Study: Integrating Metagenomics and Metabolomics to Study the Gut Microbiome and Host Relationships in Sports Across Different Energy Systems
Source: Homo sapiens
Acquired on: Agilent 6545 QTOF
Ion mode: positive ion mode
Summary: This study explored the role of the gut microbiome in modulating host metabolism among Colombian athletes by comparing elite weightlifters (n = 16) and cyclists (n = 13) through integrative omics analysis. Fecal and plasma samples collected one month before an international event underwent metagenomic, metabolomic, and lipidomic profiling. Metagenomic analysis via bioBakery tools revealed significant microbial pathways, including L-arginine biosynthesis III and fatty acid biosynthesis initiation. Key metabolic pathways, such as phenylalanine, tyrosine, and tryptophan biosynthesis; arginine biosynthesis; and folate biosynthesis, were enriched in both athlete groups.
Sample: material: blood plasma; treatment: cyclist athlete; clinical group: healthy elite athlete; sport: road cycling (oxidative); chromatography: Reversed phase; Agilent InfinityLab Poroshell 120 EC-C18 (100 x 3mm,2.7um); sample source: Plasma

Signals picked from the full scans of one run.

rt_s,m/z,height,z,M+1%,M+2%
40,142.050,3.0e3,-,-,-
40,923.220,2.4e3,1,40,-
40,123.056,2.4e3,-,-,-
40,324.002,2.3e3,-,-,-
40,169.060,2.0e3,-,-,-
40,698.037,2.0e3,-,-,-
40,60.045,2.0e3,-,-,-
40,939.194,1.9e3,-,-,-
40,100.039,1.4e3,-,-,-
40,951.178,1.4e3,-,-,-
40,383.966,1.3e3,-,-,-
40,115.087,1.1e3,-,-,-
41,134.045,7.8e3,-,-,-
41,294.134,7.4e3,-,-,-
41,104.071,6.8e3,-,-,-
41,915.225,5.0e3,1,42,18
41,607.161,3.6e3,1,27,-
41,609.147,3.5e3,-,-,-
41,203.103,2.0e3,-,-,-
41,158.045,1.7e3,-,-,-
41,162.089,1.7e3,-,-,-
41,658.084,1.3e3,-,-,-
41,950.177,1.3e3,-,-,-
41,1006.099,1.1e3,-,-,-
42,188.079,7.1e3,-,-,-
42,928.195,4.0e3,1,53,-
42,349.017,2.7e3,-,-,-
42,97.076,2.3e3,-,-,-
42,636.105,2.0e3,-,-,-
42,641.109,2.0e3,1,48,-
42,111.056,1.8e3,-,-,-
42,287.055,1.6e3,-,-,-
42,115.079,1.5e3,-,-,-
42,289.061,1.3e3,-,-,-
42,339.973,1.2e3,-,-,-
42,712.993,1.1e3,1,70,-
43,235.093,7.2e3,-,-,-
43,146.045,3.2e3,-,-,-
43,129.066,2.7e3,-,-,-
43,143.082,2.2e3,-,-,-
